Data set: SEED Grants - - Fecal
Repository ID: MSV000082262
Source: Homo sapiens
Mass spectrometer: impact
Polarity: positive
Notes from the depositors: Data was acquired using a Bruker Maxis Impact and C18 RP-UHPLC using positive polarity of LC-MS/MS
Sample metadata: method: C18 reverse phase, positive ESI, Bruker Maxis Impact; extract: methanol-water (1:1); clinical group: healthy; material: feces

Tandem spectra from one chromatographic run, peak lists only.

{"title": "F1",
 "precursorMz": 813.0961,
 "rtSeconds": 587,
 "mz": [796.5593, 795.5543, 737.5145, 680.4709, 679.4700, 622.4299, 621.4263, 564.3883, 563.3831, 505.3429, 448.3026, 447.2995, 390.2583, 389.2565, 331.2165, 233.1774, 215.1491, 186.1277, 175.1352, 157.1242, 157.1066, 117.0930],
 "h": [26, 44, 59, 23, 74, 35, 83, 32, 82, 77, 29, 100, 21, 80, 30, 43, 32, 60, 61, 26, 42, 52]}

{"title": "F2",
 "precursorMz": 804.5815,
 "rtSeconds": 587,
 "mz": [802.8987, 801.5563, 801.0497, 795.5546, 738.5129, 737.5110, 679.4676, 621.4274, 564.3867, 563.3845, 505.3416, 447.2989, 389.2570, 331.2160, 233.1797, 226.9550, 186.1275, 175.1363, 157.1267, 157.1053, 117.0929, 99.0824],
 "h": [100, 10, 10, 10, 7, 16, 14, 16, 7, 22, 17, 18, 20, 7, 8, 16, 10, 18, 7, 9, 16, 8]}

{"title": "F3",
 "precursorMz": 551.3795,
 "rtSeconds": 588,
 "mz": [551.3784, 549.4216, 548.4726, 506.3456, 505.3399, 467.3212, 447.2997, 438.2961, 409.2714, 389.2532, 371.2452, 331.2102, 313.2032, 184.8930, 142.9406, 117.0939],
 "h": [100, 1, 1, 1, 1, 1, 2, 1, 1, 1, 1, 1, 1, 1, 7, 1]}

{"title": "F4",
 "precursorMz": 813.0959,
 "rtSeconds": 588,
 "mz": [795.5560, 738.5095, 737.5098, 680.4764, 679.4687, 621.4267, 564.3847, 563.3836, 506.3456, 505.3419, 447.2993, 389.2566, 331.2167, 313.2018, 233.1774, 215.1502, 186.1277, 175.1367, 157.1241, 157.1068, 117.0928, 99.0820],
 "h": [53, 23, 64, 23, 72, 79, 23, 88, 27, 93, 100, 69, 28, 22, 43, 27, 62, 64, 30, 34, 58, 26]}

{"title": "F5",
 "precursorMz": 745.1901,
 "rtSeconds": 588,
 "mz": [745.1912, 743.5112, 742.5986, 741.5884, 737.5106, 726.8442, 726.5082, 726.1789, 725.8402, 725.5065, 679.4696, 554.3816, 525.3621, 505.3414, 496.3378, 467.8175, 467.3159, 438.2913, 389.2557, 380.2527, 351.2299, 226.9553],
 "h": [100, 2, 2, 2, 2, 2, 6, 9, 18, 17, 3, 3, 3, 2, 2, 2, 4, 4, 3, 2, 2, 2]}

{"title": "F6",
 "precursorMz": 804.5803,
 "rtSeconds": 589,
 "mz": [802.8995, 802.0547, 801.5531, 801.0522, 795.5544, 737.5126, 679.4674, 622.4318, 621.4254, 564.3937, 563.3875, 506.3480, 505.3414, 447.2996, 389.2554, 331.2150, 233.1804, 226.9560, 186.1279, 175.1353, 157.1067, 117.0932],
 "h": [100, 9, 18, 25, 9, 11, 11, 7, 17, 6, 17, 6, 17, 21, 18, 8, 7, 10, 12, 13, 8, 20]}

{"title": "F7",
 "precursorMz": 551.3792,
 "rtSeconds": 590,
 "mz": [551.3793, 549.8788, 549.3763, 549.3334, 548.4508, 546.3721, 505.3460, 487.3392, 447.2979, 438.2943, 389.2574, 371.2418, 342.2255, 331.2148, 255.1622, 186.1280, 142.9404],
 "h": [100, 1, 1, 1, 1, 1, 1, 1, 2, 1, 1, 1, 1, 1, 1, 1, 18]}

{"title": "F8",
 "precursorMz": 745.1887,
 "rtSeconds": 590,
 "mz": [745.1894, 741.5942, 737.5137, 726.5134, 726.1785, 725.8420, 725.5070, 679.4749, 621.4225, 563.3872, 525.3543, 496.3396, 467.8155, 467.3119, 447.2986, 438.7981, 438.2950, 409.2722, 389.2577, 380.2517, 265.9696, 226.9540],
 "h": [100, 2, 2, 3, 7, 14, 13, 2, 2, 2, 3, 3, 2, 4, 2, 2, 4, 4, 2, 2, 2, 2]}

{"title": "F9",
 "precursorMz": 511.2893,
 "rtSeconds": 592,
 "mz": [509.5911, 509.2661, 508.5885, 508.4485, 284.3358, 256.3054, 144.9383, 142.9405, 90.9805],
 "h": [39, 1, 100, 2, 1, 3, 2, 43, 1]}

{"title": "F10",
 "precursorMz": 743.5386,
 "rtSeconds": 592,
 "mz": [741.5944, 741.5034, 740.5005, 740.2597, 740.0065, 737.5126, 726.1785, 725.8428, 725.5090, 679.4673, 621.4282, 583.4050, 563.3851, 525.3593, 505.3382, 496.3329, 467.8157, 467.3159, 447.2985, 438.2932, 409.2765, 265.9693],
 "h": [60, 30, 31, 26, 42, 26, 63, 100, 91, 31, 31, 25, 28, 36, 37, 27, 27, 39, 25, 28, 47, 27]}

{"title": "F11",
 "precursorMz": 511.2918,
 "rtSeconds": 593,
 "mz": [509.5910, 509.5106, 508.5893, 508.4646, 508.4276, 256.2973, 226.9587, 184.8908, 160.9478, 144.9362, 142.9406, 107.9680, 90.9769],
 "h": [46, 2, 100, 2, 1, 1, 2, 3, 2, 2, 52, 1, 1]}

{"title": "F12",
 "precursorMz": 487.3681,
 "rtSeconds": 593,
 "mz": [487.3667, 485.3667, 226.9550, 217.0811, 216.9225, 201.0910, 158.9681, 90.9794],
 "h": [100, 14, 7, 4, 5, 4, 10, 7]}

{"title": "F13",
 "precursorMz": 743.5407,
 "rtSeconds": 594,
 "mz": [741.5881, 740.4968, 740.2520, 737.5187, 726.1770, 725.8423, 725.5082, 679.4690, 621.4236, 554.3856, 525.3604, 505.3442, 496.3369, 467.8196, 467.3146, 447.2979, 438.2975, 409.2740, 389.2567, 380.2545, 265.9677, 226.9561],
 "h": [46, 45, 37, 37, 59, 100, 97, 37, 40, 33, 53, 34, 54, 33, 66, 45, 62, 52, 46, 55, 40, 48]}

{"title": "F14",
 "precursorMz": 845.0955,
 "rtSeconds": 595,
 "mz": [845.0966, 843.5839, 842.5939, 842.2610, 841.9303, 841.5915, 816.0783, 815.5710, 796.5588, 795.5497, 737.5184, 679.4738, 621.4268, 563.3860, 505.3413, 447.3075, 389.2592, 233.1785, 226.9535, 215.1473, 175.1330, 117.0931],
 "h": [100, 4, 1, 2, 2, 1, 2, 3, 1, 1, 1, 1, 2, 1, 2, 1, 1, 1, 1, 1, 1, 1]}

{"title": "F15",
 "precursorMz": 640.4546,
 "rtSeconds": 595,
 "mz": [640.4546, 638.4598, 637.9493, 637.6931, 637.5446, 637.4348, 637.3555, 637.1916, 636.6127, 385.2089, 226.9548, 216.9239, 164.9234, 158.9709, 129.9897, 115.1160],
 "h": [100, 6, 6, 6, 3, 9, 3, 3, 4, 3, 3, 3, 10, 3, 3, 3]}

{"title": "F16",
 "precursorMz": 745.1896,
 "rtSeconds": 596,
 "mz": [745.1910, 741.5772, 737.5111, 726.1801, 725.8427, 725.5121, 679.4703, 621.4216, 563.3849, 525.3610, 505.3410, 496.8388, 496.3397, 467.8157, 467.3170, 447.2956, 438.7952, 438.2955, 409.2734, 380.2520, 262.2571, 117.0930],
 "h": [100, 2, 2, 2, 3, 3, 2, 2, 2, 2, 2, 2, 2, 2, 3, 2, 1, 3, 3, 2, 4, 1]}

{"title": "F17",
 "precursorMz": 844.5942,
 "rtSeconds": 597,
 "mz": [844.5941, 842.6032, 842.2583, 841.9211, 795.5545, 738.5119, 737.5135, 679.4697, 622.4297, 621.4254, 563.3812, 505.3417, 447.3004, 389.2563, 244.1710, 233.1795, 215.1491, 186.1274, 175.1359, 157.1231, 157.1052, 117.0929],
 "h": [100, 1, 1, 1, 1, 1, 1, 2, 1, 2, 1, 2, 2, 1, 1, 1, 1, 1, 1, 1, 1, 1]}

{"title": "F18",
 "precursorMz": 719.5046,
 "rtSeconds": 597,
 "mz": [719.5046, 717.4958, 717.1521, 716.4953, 703.7484, 583.4053, 556.5433, 539.5316, 538.5278, 525.3575, 496.3417, 447.3002, 438.7969, 438.2958, 409.2729, 284.3000, 226.9538, 186.1267, 164.9227, 158.9649, 142.9406, 117.0926],
 "h": [100, 16, 6, 5, 6, 5, 7, 8, 18, 8, 8, 6, 6, 14, 8, 7, 10, 5, 15, 6, 11, 7]}

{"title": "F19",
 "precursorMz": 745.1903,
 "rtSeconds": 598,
 "mz": [745.1902, 742.5817, 741.5754, 737.5114, 726.1788, 725.8406, 725.5082, 679.4663, 621.4309, 563.3850, 544.5166, 525.3579, 505.3427, 496.8401, 496.3377, 467.3148, 447.3007, 438.2937, 409.2751, 389.2549, 380.2535, 262.2585],
 "h": [100, 1, 2, 2, 1, 2, 2, 2, 1, 1, 1, 2, 2, 1, 3, 2, 2, 3, 3, 2, 2, 4]}

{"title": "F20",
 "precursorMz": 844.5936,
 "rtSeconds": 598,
 "mz": [844.5941, 842.6058, 795.5551, 737.5128, 680.4741, 679.4705, 622.4316, 621.4249, 564.3871, 563.3854, 506.3426, 505.3389, 447.2991, 389.2557, 215.1480, 186.1274, 175.1358, 157.1239, 157.1054, 117.0922],
 "h": [100, 1, 1, 1, 1, 1, 1, 1, 1, 1, 1, 1, 2, 1, 1, 1, 1, 1, 1, 1]}

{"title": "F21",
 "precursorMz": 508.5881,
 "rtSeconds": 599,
 "mz": [508.5892, 505.3897, 346.7928, 184.8905, 160.9515, 158.9665, 142.9407],
 "h": [100, 2, 2, 2, 2, 1, 50]}

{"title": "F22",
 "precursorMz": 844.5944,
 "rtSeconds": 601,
 "mz": [844.5938, 795.5538, 737.5115, 679.4686, 622.4285, 621.4271, 563.3837, 505.3416, 447.2975, 389.2559, 215.1473, 186.1271, 175.1356, 157.1246, 157.1053, 117.0929],
 "h": [100, 1, 1, 1, 1, 1, 1, 1, 1, 1, 1, 1, 1, 1, 1, 1]}

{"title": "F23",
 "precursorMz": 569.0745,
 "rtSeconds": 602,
 "mz": [567.4951, 566.8968, 566.3995, 566.3380, 564.3901, 563.3817, 506.3396, 505.3412, 447.2975, 438.2976, 409.2753, 390.2610, 389.2558, 380.2500, 331.2133, 313.2004, 226.9545, 164.9238, 158.9675, 117.0930, 90.9783],
 "h": [10, 12, 22, 9, 9, 40, 14, 33, 37, 11, 17, 12, 32, 12, 25, 10, 100, 26, 86, 13, 39]}

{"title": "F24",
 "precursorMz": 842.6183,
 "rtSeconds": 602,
 "mz": [795.5571, 738.5141, 737.5170, 680.4731, 679.4722, 622.4321, 621.4252, 564.3879, 563.3830, 505.3425, 447.2984, 389.2572, 331.2169, 244.1688, 233.1787, 226.9549, 186.1275, 175.1362, 157.1222, 157.1071, 117.0927, 115.0775],
 "h": [60, 42, 87, 29, 92, 30, 100, 33, 94, 90, 94, 92, 29, 30, 41, 35, 63, 60, 31, 34, 64, 35]}

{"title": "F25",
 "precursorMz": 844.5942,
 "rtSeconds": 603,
 "mz": [844.5939, 795.5536, 738.5154, 737.5126, 680.4726, 679.4697, 622.4309, 621.4269, 563.3831, 505.3414, 447.2993, 389.2563, 233.1792, 186.1257, 175.1359, 157.1247, 117.0923],
 "h": [100, 1, 1, 1, 1, 1, 1, 1, 2, 1, 2, 1, 1, 1, 1, 1, 1]}

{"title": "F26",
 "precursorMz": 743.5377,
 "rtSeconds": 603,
 "mz": [740.5070, 740.2556, 737.5137, 679.4680, 621.4285, 563.3857, 554.3782, 525.8593, 525.3596, 505.3474, 496.3385, 467.8200, 467.3135, 447.2980, 438.7971, 438.2961, 409.7750, 409.2722, 389.2568, 380.2501, 351.2314, 262.2564],
 "h": [43, 56, 57, 62, 48, 42, 56, 38, 61, 43, 70, 39, 100, 72, 36, 61, 36, 95, 49, 47, 47, 54]}

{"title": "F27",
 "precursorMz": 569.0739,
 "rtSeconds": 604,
 "mz": [567.4998, 567.3986, 564.3901, 563.3843, 505.3830, 505.3469, 496.3406, 467.3118, 447.2986, 438.2956, 409.2712, 389.2502, 371.2511, 351.2324, 331.2125, 313.2051, 226.9544, 164.9232, 158.9671, 157.1084, 117.0935, 90.9792],
 "h": [15, 8, 7, 16, 10, 16, 7, 9, 13, 7, 7, 13, 6, 7, 7, 8, 100, 15, 61, 7, 7, 21]}

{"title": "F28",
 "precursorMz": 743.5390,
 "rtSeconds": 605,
 "mz": [740.5070, 740.2572, 740.0023, 737.5101, 679.4729, 621.4277, 563.3850, 554.3817, 525.8592, 525.3560, 505.3420, 496.8369, 496.3376, 467.8191, 467.3153, 447.2990, 438.2960, 409.7720, 409.2745, 389.2543, 380.2528, 186.1266],
 "h": [57, 45, 45, 70, 62, 53, 45, 53, 50, 77, 66, 47, 89, 47, 85, 91, 96, 44, 100, 56, 46, 45]}

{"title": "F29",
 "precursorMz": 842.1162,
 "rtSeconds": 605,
 "mz": [839.5811, 838.5716, 795.5510, 737.5123, 680.4714, 679.4684, 622.4291, 621.4281, 563.3809, 505.3379, 447.2988, 389.2555, 362.9306, 233.1787, 226.9543, 215.1496, 186.1263, 175.1362, 157.1257, 157.1047, 117.0936, 99.0814],
 "h": [38, 42, 66, 85, 44, 94, 35, 85, 93, 92, 93, 67, 49, 44, 100, 48, 58, 49, 36, 41, 91, 33]}

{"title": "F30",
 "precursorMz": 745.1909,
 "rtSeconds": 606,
 "mz": [745.1905, 737.5143, 679.4667, 563.3838, 554.3787, 525.8600, 525.3571, 505.3396, 496.8404, 496.3389, 467.8182, 467.3161, 447.2998, 438.7966, 438.2963, 409.2739, 389.2552, 380.2519, 351.2314, 186.1262, 175.1358, 117.0933],
 "h": [100, 2, 2, 1, 1, 1, 2, 1, 1, 2, 1, 3, 2, 1, 2, 3, 1, 1, 1, 1, 1, 1]}

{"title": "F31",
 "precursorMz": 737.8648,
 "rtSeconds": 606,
 "mz": [679.4701, 621.4270, 583.4020, 563.3860, 554.3788, 525.3591, 505.3401, 496.8394, 496.3394, 467.8190, 467.3144, 447.3021, 438.7940, 438.2939, 409.2719, 389.2571, 380.2533, 351.2302, 226.9533, 186.1264, 175.1351, 117.0933],
 "h": [31, 35, 39, 29, 38, 72, 31, 33, 79, 36, 87, 49, 36, 100, 79, 48, 51, 24, 45, 29, 31, 49]}

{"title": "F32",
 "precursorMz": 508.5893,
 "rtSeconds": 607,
 "mz": [508.5903, 256.3062, 160.9512, 142.9411],
 "h": [100, 2, 2, 39]}

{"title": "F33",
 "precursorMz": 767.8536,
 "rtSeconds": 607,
 "mz": [765.5637, 765.5070, 765.1773, 764.8759, 764.5324, 764.1987, 752.5092, 746.8610, 746.5317, 746.1933, 745.8605, 745.6549, 745.5245, 745.4332, 745.1902, 744.9777, 744.8567, 744.4990, 430.9186, 362.9286, 294.9435, 226.9542],
 "h": [3, 3, 2, 2, 3, 2, 1, 2, 6, 12, 30, 2, 67, 2, 100, 2, 91, 1, 1, 2, 1, 8]}

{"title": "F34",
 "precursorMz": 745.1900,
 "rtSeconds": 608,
 "mz": [745.1906, 737.5129, 679.4702, 621.4252, 583.4017, 563.3850, 554.3804, 525.8605, 525.3590, 505.3416, 496.8390, 496.3377, 467.8177, 467.3176, 447.2991, 438.7964, 438.2948, 409.7744, 409.2722, 389.2576, 380.2510, 175.1367],
 "h": [100, 2, 1, 1, 1, 1, 1, 1, 2, 1, 1, 2, 1, 2, 2, 1, 2, 1, 2, 1, 1, 1]}

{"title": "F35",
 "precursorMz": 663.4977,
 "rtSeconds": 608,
 "mz": [663.4982, 661.9119, 661.4763, 661.4084, 660.7618, 660.4736, 660.1979, 659.9513, 645.4887, 594.5137, 577.4679, 576.4668, 525.8519, 422.2735, 421.2737, 334.2413, 309.2810, 252.8800, 226.9552, 158.9667, 128.0348, 90.9771],
 "h": [100, 2, 4, 6, 1, 1, 2, 2, 4, 1, 3, 8, 1, 2, 10, 3, 3, 1, 5, 2, 2, 2]}

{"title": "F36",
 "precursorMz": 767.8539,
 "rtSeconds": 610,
 "mz": [765.8562, 765.5094, 765.1926, 764.8580, 764.5381, 764.2012, 752.0150, 751.2597, 746.8616, 746.5263, 746.1912, 745.8603, 745.6281, 745.5250, 745.3395, 745.1902, 744.8560, 744.7000, 430.9209, 362.9261, 226.9554, 158.9671],
 "h": [1, 3, 1, 2, 3, 1, 2, 1, 1, 6, 13, 32, 2, 68, 1, 100, 97, 2, 2, 2, 11, 3]}

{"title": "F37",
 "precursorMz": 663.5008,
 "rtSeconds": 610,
 "mz": [663.4969, 661.9105, 661.4676, 661.4021, 660.5016, 659.9468, 645.4909, 641.4518, 594.5164, 577.4724, 576.4677, 558.4542, 422.2769, 421.2704, 320.8702, 309.2834, 252.8798, 226.9552, 164.9200, 158.9663, 117.0934, 90.9785],
 "h": [100, 4, 7, 5, 2, 4, 5, 2, 3, 5, 11, 3, 3, 11, 3, 6, 4, 10, 2, 7, 3, 3]}

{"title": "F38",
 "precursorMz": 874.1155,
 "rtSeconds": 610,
 "mz": [874.1168, 872.6099, 871.6276, 853.5925, 844.5895, 795.5573, 737.5071, 679.4701, 622.4300, 621.4221, 563.3768, 505.3378, 447.3009, 430.9214, 389.2594, 362.9321, 226.9554, 186.1265, 175.1354, 157.1240, 157.1071, 117.0935],
 "h": [100, 2, 1, 1, 1, 1, 1, 1, 1, 1, 1, 1, 2, 1, 1, 1, 2, 1, 1, 1, 1, 1]}

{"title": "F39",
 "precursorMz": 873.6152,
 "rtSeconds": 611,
 "mz": [873.6153, 871.6341, 853.5939, 795.5591, 738.5160, 737.5065, 679.4698, 622.4302, 621.4279, 563.3840, 505.3403, 447.2981, 389.2553, 362.9346, 233.1799, 226.9556, 215.1470, 186.1262, 175.1353, 117.0935, 115.0773, 99.0813],
 "h": [100, 1, 1, 1, 1, 1, 2, 1, 1, 2, 1, 2, 1, 1, 1, 1, 1, 1, 1, 1, 1, 1]}

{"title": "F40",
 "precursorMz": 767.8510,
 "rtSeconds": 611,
 "mz": [765.5217, 765.1729, 764.8764, 764.5386, 764.1982, 751.5110, 746.8525, 746.5181, 746.1910, 745.9609, 745.8580, 745.6088, 745.5248, 745.3577, 745.1903, 745.0433, 744.8561, 744.5376, 430.9168, 362.9318, 226.9548, 158.9678],
 "h": [2, 2, 2, 5, 3, 1, 2, 5, 16, 1, 33, 1, 66, 1, 100, 2, 90, 1, 1, 2, 10, 3]}

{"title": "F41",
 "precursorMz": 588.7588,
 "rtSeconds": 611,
 "mz": [564.3922, 563.3843, 505.3418, 467.3126, 448.3047, 447.2954, 438.7923, 438.2979, 409.2708, 389.2562, 371.2428, 331.2103, 313.2060, 252.8782, 216.9280, 186.1287, 142.9400, 117.0915],
 "h": [44, 53, 60, 30, 29, 100, 35, 51, 29, 81, 27, 47, 39, 35, 37, 30, 49, 32]}

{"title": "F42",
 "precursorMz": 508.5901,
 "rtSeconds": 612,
 "mz": [508.5886, 264.2719, 184.8910, 142.9403, 135.0040, 90.9766],
 "h": [100, 2, 1, 32, 2, 1]}

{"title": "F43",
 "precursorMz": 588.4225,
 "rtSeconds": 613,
 "mz": [563.3814, 505.3441, 467.8186, 467.3183, 448.3024, 447.2991, 438.2957, 409.2745, 389.2556, 380.2509, 371.2468, 331.2133, 313.2029, 233.1794, 117.0919],
 "h": [90, 59, 22, 33, 22, 100, 43, 37, 68, 28, 27, 33, 29, 20, 28]}

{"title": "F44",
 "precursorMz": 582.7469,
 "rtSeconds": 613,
 "mz": [505.3406, 496.3369, 467.3136, 448.3026, 447.2989, 438.7997, 438.2952, 409.7737, 409.2738, 389.2586, 380.2497, 371.2431, 351.2308, 331.2118, 313.2018, 226.9564, 175.1361, 166.9206, 164.9232, 157.1052, 142.9408, 117.0929],
 "h": [25, 20, 25, 20, 53, 24, 36, 17, 38, 47, 33, 23, 18, 21, 29, 21, 17, 17, 100, 23, 24, 38]}

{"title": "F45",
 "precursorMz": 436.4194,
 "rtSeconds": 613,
 "mz": [434.4645, 433.4637, 419.4149, 418.4109, 338.3445, 268.3033, 184.8906, 151.1354, 150.1307, 148.1099, 135.1051, 134.1060, 133.1036, 129.9903, 123.1206, 122.0985, 109.1015, 108.0835, 107.0846, 105.0719, 95.0750, 94.0669],
 "h": [2, 3, 12, 28, 3, 2, 10, 10, 100, 3, 6, 2, 11, 6, 6, 5, 2, 3, 3, 4, 10, 5]}

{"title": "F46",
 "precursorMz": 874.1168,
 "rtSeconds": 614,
 "mz": [874.1166, 872.6061, 853.5997, 795.5512, 737.5151, 680.4716, 679.4689, 621.4276, 563.3843, 505.3412, 447.2985, 389.2568, 226.9547, 186.1265, 175.1358, 157.1239, 157.1067, 117.0932],
 "h": [100, 2, 1, 1, 1, 1, 2, 2, 1, 1, 1, 1, 1, 1, 1, 1, 1, 1]}

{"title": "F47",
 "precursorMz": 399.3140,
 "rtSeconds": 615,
 "mz": [399.3141, 184.8949, 129.9879],
 "h": [100, 6, 11]}

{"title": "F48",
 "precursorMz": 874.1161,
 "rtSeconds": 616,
 "mz": [874.1166, 872.6038, 853.5988, 795.5524, 737.5106, 679.4664, 621.4261, 564.3878, 563.3835, 505.3432, 447.2985, 389.2551, 226.9539, 186.1275, 175.1352, 117.0925],
 "h": [100, 1, 1, 1, 1, 2, 1, 1, 1, 1, 2, 1, 1, 1, 1, 1]}

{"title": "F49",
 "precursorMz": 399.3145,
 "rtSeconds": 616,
 "mz": [399.3122, 129.9887, 90.9786],
 "h": [100, 13, 4]}

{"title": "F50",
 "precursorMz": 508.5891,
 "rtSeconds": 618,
 "mz": [508.5884, 505.3509, 264.2716, 256.3042, 254.2520, 252.2743, 236.2408, 224.2392, 160.9526, 158.9681, 142.9407, 90.9798],
 "h": [100, 2, 6, 3, 2, 2, 7, 2, 2, 2, 22, 2]}

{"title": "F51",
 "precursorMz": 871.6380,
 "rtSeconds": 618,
 "mz": [868.5814, 853.5984, 795.5556, 738.5195, 737.5049, 680.4692, 679.4718, 622.4264, 621.4280, 563.3868, 505.3417, 447.2984, 389.2566, 362.9274, 331.2135, 233.1799, 226.9553, 186.1260, 175.1358, 157.1244, 157.1063, 117.0943],
 "h": [47, 48, 61, 32, 64, 31, 66, 34, 98, 70, 83, 100, 64, 31, 30, 44, 80, 71, 73, 57, 48, 54]}

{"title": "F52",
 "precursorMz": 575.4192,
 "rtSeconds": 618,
 "mz": [575.4197, 573.8470, 573.4526, 573.4081, 573.3466, 573.1865, 572.4806, 572.4103, 541.3659, 412.3667, 411.3670, 337.1087, 262.1574, 261.1476, 200.9553, 184.8921, 164.9237, 142.9426, 129.9879, 90.9792],
 "h": [100, 3, 7, 6, 6, 4, 3, 3, 3, 3, 2, 2, 3, 9, 3, 2, 23, 9, 2, 3]}

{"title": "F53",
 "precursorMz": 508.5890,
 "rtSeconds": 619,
 "mz": [508.5870, 506.5679, 371.1628, 264.2714, 256.3029, 236.2410, 226.9557, 158.9655, 142.9410, 129.9902],
 "h": [100, 2, 1, 2, 2, 1, 1, 1, 22, 3]}

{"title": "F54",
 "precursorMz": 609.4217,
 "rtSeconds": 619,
 "mz": [609.4213, 607.9048, 607.3985, 591.4094, 591.0722, 590.7417, 590.4093, 590.0742, 563.3742, 505.3462, 496.3429, 389.2561, 283.2720, 265.9649, 226.9555, 200.9547, 197.9791, 158.9677, 142.9421, 129.9879, 90.9786],
 "h": [100, 2, 2, 2, 3, 11, 19, 22, 2, 2, 2, 2, 4, 1, 4, 4, 2, 3, 1, 3, 2]}

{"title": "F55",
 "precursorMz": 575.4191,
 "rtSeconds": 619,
 "mz": [575.4191, 573.4480, 573.3461, 573.1788, 337.1102, 262.1553, 261.1496, 261.1189, 216.9234, 164.9230, 158.9659, 157.1290, 142.9422, 129.9890, 90.9781],
 "h": [100, 9, 9, 6, 6, 3, 17, 3, 3, 30, 4, 3, 4, 6, 3]}

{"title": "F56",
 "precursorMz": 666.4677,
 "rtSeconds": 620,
 "mz": [666.4683, 664.6824, 664.4803, 664.1102, 663.7911, 663.4763, 652.4580, 641.4385, 622.0131, 583.3954, 525.8630, 523.4806, 505.3374, 496.3293, 389.2510, 265.9624, 226.9539, 164.9205, 158.9661, 129.9879, 90.9782],
 "h": [74, 4, 41, 9, 4, 100, 4, 5, 6, 5, 7, 6, 5, 4, 6, 6, 40, 4, 11, 5, 7]}

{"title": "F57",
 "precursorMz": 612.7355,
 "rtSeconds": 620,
 "mz": [611.0974, 611.0610, 610.7652, 610.4263, 610.2911, 610.0890, 609.8475, 609.7549, 609.6478, 609.5378, 609.4216, 609.3216, 609.0839, 591.4092, 591.0726, 590.7440, 590.4067, 590.0743, 589.9973, 283.2722, 226.9554, 216.9252],
 "h": [1, 1, 9, 26, 2, 61, 1, 100, 1, 1, 66, 2, 2, 2, 3, 10, 13, 15, 1, 3, 2, 2]}

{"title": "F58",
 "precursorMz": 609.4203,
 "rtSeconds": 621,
 "mz": [609.4210, 607.9155, 606.4716, 591.0714, 590.7402, 590.4071, 590.0699, 505.3371, 496.3391, 447.2958, 409.7740, 371.2410, 337.1112, 313.1990, 283.2690, 265.9660, 216.9265, 200.9541, 164.9249, 158.9650, 135.0053, 129.9895],
 "h": [100, 1, 1, 1, 2, 5, 7, 1, 1, 1, 1, 1, 1, 1, 2, 2, 1, 3, 1, 1, 1, 1]}

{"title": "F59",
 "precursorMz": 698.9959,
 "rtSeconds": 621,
 "mz": [698.9995, 697.4752, 697.1368, 696.8064, 696.7313, 696.6834, 696.4730, 696.2249, 695.9742, 695.8216, 695.7413, 695.4846, 681.7202, 681.4638, 681.1446, 680.8216, 670.5020, 669.4828, 362.9308, 226.9544, 158.9660, 129.9909],
 "h": [100, 12, 15, 13, 6, 7, 11, 11, 17, 6, 6, 11, 5, 7, 5, 4, 7, 19, 10, 60, 29, 5]}

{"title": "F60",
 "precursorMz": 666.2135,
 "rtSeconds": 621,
 "mz": [666.2150, 664.6823, 664.4733, 664.1144, 663.7787, 663.6999, 663.6240, 663.4731, 663.3893, 609.4180, 554.3726, 553.3938, 523.4803, 467.3208, 380.2501, 362.9397, 309.2787, 265.9667, 226.9550, 158.9660, 129.9878, 90.9793],
 "h": [74, 7, 49, 11, 15, 4, 4, 100, 8, 6, 4, 4, 5, 6, 5, 4, 6, 8, 50, 27, 4, 10]}

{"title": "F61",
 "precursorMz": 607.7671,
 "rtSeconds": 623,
 "mz": [605.4355, 564.3925, 563.3829, 525.8600, 525.3591, 505.3446, 467.3149, 447.2979, 438.7915, 438.2950, 409.2760, 389.2590, 380.2460, 265.9661, 226.9557, 200.9554, 197.9757, 175.1333, 158.9658, 129.9890],
 "h": [81, 39, 95, 39, 40, 47, 53, 89, 42, 65, 60, 100, 40, 83, 94, 69, 46, 53, 60, 65]}

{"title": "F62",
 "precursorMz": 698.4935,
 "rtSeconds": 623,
 "mz": [698.4962, 696.9832, 696.8082, 696.7256, 696.4850, 696.4339, 696.2308, 695.9760, 695.7975, 695.7333, 695.4895, 695.2371, 681.4668, 681.2124, 681.1354, 680.4670, 669.4850, 362.9275, 294.9447, 226.9545, 158.9656, 90.9760],
 "h": [100, 7, 14, 10, 12, 5, 13, 15, 6, 8, 28, 16, 11, 6, 6, 7, 7, 9, 7, 77, 22, 8]}

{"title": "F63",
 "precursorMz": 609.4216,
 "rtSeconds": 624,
 "mz": [609.4216, 563.3816, 505.3415, 467.3166, 447.3001, 438.2963, 409.2741, 389.2571, 331.2123, 117.0931],
 "h": [100, 1, 1, 1, 1, 1, 1, 1, 1, 1]}
